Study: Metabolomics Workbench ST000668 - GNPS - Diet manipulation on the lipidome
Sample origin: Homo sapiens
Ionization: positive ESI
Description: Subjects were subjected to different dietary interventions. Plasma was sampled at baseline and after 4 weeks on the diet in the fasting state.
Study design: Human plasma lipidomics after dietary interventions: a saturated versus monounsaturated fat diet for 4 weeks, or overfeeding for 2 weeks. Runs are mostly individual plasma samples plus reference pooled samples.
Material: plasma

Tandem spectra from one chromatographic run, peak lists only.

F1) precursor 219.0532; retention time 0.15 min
```text
56.9632 170
71.9484 80
98.9697 562
116.9778 380
134.9875 289
152.9970 59
159.0205 65
176.9953 210
177.0321 999
195.0054 761
195.0413 905
202.1010 34
203.1310 113
217.0575 47
```

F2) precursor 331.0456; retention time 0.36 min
```text
96.9223 155
98.9257 37
135.0021 22
162.1116 999
165.0132 97
191.0377 31
198.0971 94
202.9680 182
203.0632 50
214.8331 38
225.0349 197
248.9965 46
284.9717 92
287.0543 41
```

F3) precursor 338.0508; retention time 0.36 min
```text
162.0479 111
162.1102 999
165.0099 90
191.0396 109
198.1010 135
202.9675 589
203.0494 149
212.8362 51
214.8302 64
225.0361 184
241.0848 54
284.9704 81
330.7498 95
331.0462 48
```

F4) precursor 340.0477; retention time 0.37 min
```text
162.1113 999
162.1257 149
165.0125 136
176.0635 301
191.0440 99
198.0961 131
202.9688 301
225.0378 264
249.0606 94
284.9699 151
304.1226 62
331.0457 174
331.1948 87
338.1030 88
```

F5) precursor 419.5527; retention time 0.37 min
```text
112.8956 164
114.8923 216
162.1132 999
176.0097 220
176.0636 592
187.0123 130
191.0411 142
202.9673 194
225.0315 159
284.9701 226
330.7505 144
331.0415 158
331.2274 115
340.0701 262
```

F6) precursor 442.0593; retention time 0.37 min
```text
112.8941 706
162.1119 999
176.0116 403
176.0621 491
198.0970 295
202.9678 179
225.0321 346
276.9020 374
277.9048 280
284.9667 212
301.9429 146
329.0989 152
405.9576 190
418.8603 172
```

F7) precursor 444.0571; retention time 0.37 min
```text
114.8916 391
136.9378 234
162.1104 999
176.0648 559
191.0396 236
202.9706 563
225.0286 256
276.9016 720
277.9004 331
278.9060 304
279.9048 305
331.0435 228
340.0703 378
383.9774 313
```

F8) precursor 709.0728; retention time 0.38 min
```text
136.9394 396
262.9225 439
270.8284 409
276.8993 467
278.8987 999
292.8724 699
294.8708 428
300.9456 421
442.9022 537
508.7695 450
512.8704 414
524.9096 596
606.9086 952
610.8475 470
```

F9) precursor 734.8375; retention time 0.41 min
```text
218.9418 705
234.9167 323
292.8765 633
300.9458 549
316.9195 882
318.9182 705
480.9231 432
482.9238 463
498.8993 557
554.8539 400
578.8999 391
580.9008 999
678.8776 884
734.8375 627
```

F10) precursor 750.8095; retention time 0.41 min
```text
218.9417 317
292.8747 999
300.9467 377
316.9200 605
318.9175 320
472.8544 391
480.9241 349
498.8980 339
554.8599 517
570.8320 416
578.9010 319
580.9010 440
678.8757 423
734.8362 376
```

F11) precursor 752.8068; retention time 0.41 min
```text
218.9414 256
292.8743 999
294.8734 276
300.9452 323
316.9197 645
472.8517 462
554.8558 507
570.8293 448
572.8281 319
652.8345 290
678.8745 393
734.8405 364
750.8060 430
752.8104 442
```

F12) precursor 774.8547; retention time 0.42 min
```text
218.9420 248
234.9158 212
292.8749 207
300.9448 262
316.9188 784
332.8937 198
398.9219 212
414.8948 298
480.9223 345
496.8977 661
578.9003 580
594.8752 705
676.8767 363
774.8535 999
```

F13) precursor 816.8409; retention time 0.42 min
```text
218.9423 310
234.9168 322
300.9440 299
316.9181 999
332.8921 205
398.9214 291
414.8955 248
480.9239 369
496.8994 707
578.8998 443
594.8754 672
676.8776 308
774.8517 871
816.8373 179
```

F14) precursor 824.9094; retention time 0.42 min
```text
218.9429 288
300.9456 516
316.9188 840
398.9221 307
464.9490 285
480.9230 630
496.8973 619
562.9265 401
578.8988 487
594.8767 518
644.9273 270
676.8768 257
774.8539 778
824.9079 999
```

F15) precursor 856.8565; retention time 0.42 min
```text
300.9445 466
316.9196 698
398.9213 255
480.9225 600
496.8977 461
562.9253 357
578.9000 704
594.8725 363
660.9036 296
676.8742 355
758.8750 366
774.8531 382
824.9094 490
856.8548 999
```

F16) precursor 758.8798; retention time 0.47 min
```text
218.9427 518
234.9148 381
300.9460 652
316.9208 999
398.9212 298
414.8955 400
425.1328 250
464.9433 282
480.9263 519
496.8994 508
562.9263 659
578.8995 696
596.8669 252
644.9375 304
```

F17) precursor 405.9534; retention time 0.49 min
```text
121.0646 203
122.0668 91
136.9397 673
218.9418 999
234.9187 275
268.1203 95
281.1419 95
302.0293 70
316.9204 409
317.1302 314
317.2049 132
346.0212 355
389.1831 388
405.9530 216
```

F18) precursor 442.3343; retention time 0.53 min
```text
59.0517 34
119.0857 104
135.0799 49
267.1223 117
281.1047 23
369.1638 25
385.9410 47
387.1787 999
404.2065 138
415.2103 450
415.2727 23
425.3085 57
442.3286 60
```

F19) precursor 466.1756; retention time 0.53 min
```text
175.1297 22
267.1227 97
281.1016 24
369.1694 68
387.1793 999
404.2063 140
415.2115 355
425.3109 136
442.3434 120
445.2303 450
445.3019 45
```

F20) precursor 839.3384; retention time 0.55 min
```text
425.1361 327
453.1664 999
521.3082 49
839.3392 144
```

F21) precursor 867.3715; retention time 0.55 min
```text
451.7219 31
453.1656 999
454.0575 41
454.2444 50
454.3801 37
454.4103 30
454.5560 132
454.7209 47
454.8802 32
455.0573 24
867.3668 377
```

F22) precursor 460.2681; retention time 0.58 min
```text
119.0870 470
135.0815 143
281.1393 84
295.1191 14
415.2124 632
437.1941 364
460.2700 999
```

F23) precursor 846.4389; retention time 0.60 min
```text
119.0866 137
135.0815 45
281.1390 117
295.1179 29
397.2006 27
415.2104 999
432.2371 621
846.4380 436
```

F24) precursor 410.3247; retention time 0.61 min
```text
119.0870 93
133.1012 49
135.1163 108
147.1144 47
151.1082 42
161.1303 54
163.1444 55
175.1470 68
221.1543 45
275.1971 43
357.2758 999
375.2916 66
397.1961 181
410.3202 277
```

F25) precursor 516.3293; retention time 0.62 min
```text
102.1277 228
415.2090 40
455.1664 999
488.2977 40
513.1766 135
514.1788 40
514.3127 110
516.3279 166
```

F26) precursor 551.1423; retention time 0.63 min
```text
453.1636 498
455.1679 999
471.1614 26
488.2930 31
513.1782 116
514.1840 62
514.3120 126
516.3261 240
551.1404 27
```

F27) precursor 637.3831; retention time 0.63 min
```text
175.1323 88
233.1728 58
291.2184 27
453.1665 671
455.1666 871
513.1797 128
514.1745 50
514.3109 86
516.3284 207
551.1317 85
551.3184 102
599.4357 182
616.4617 775
637.3884 999
```

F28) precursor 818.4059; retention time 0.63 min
```text
119.0842 130
387.1796 93
404.2062 90
415.2105 498
432.2367 287
453.1649 391
455.1685 471
513.1760 63
516.3312 133
551.3192 58
599.4354 128
616.4600 533
637.3902 999
818.4139 88
```

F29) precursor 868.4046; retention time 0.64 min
```text
437.1914 160
453.1655 999
454.1696 889
851.3957 56
```

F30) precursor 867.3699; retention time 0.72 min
```text
451.7219 34
453.1652 999
454.0571 47
454.2440 56
454.3795 44
454.4100 38
454.5555 154
454.7206 61
454.8798 39
455.0572 32
867.3671 388
```
